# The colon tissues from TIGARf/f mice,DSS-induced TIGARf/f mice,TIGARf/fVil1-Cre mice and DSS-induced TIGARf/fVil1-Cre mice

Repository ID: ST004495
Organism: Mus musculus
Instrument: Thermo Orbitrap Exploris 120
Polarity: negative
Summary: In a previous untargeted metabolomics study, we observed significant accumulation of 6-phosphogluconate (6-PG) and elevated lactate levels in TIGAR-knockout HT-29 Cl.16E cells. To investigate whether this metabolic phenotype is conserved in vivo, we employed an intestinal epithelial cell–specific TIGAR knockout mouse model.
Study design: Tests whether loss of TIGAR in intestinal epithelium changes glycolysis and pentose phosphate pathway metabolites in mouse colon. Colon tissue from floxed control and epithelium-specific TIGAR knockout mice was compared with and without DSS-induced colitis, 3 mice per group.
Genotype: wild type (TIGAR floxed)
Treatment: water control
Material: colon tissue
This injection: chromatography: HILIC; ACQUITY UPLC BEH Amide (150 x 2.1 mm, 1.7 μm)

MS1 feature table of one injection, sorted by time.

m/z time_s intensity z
119.947 306 2.8e5 -
222.098 306 2.5e5 1
279.062 306 2.2e5 1
116.973 306 2.2e5 -
258.075 306 1.7e5 -
120.032 307 3.5e5 -
381.009 307 2.7e5 -
93.021 307 2.1e5 -
99.028 308 3.2e5 -
219.039 309 7.8e5 1
221.067 309 2.6e5 -
256.014 309 2.4e5 1
125.024 309 1.4e5 -
210.038 309 1.2e5 -
180.028 309 8.8e5 1
155.983 309 1.2e5 -
198.976 310 1.4e5 -
274.984 310 1.4e5 -
170.833 310 3.9e5 -
168.836 310 2.4e5 -
172.830 310 2.2e5 -
132.868 310 1.8e5 -
87.009 311 3.5e5 -
463.011 312 1.5e5 1
387.026 312 1.3e5 -
357.061 312 5.2e5 1
379.043 312 1.8e5 1
305.023 312 3.4e5 1
100.004 312 1.7e5 -
119.947 313 2.3e5 -
93.021 313 2.1e5 -
120.032 314 3.6e5 -
202.987 314 1.2e5 -
119.017 314 2.7e5 -
189.040 314 2.2e5 1
116.929 316 2.7e5 -
283.029 316 1.8e5 -
119.017 316 3.8e5 -
287.994 316 3.7e5 1
188.020 316 3.3e5 1
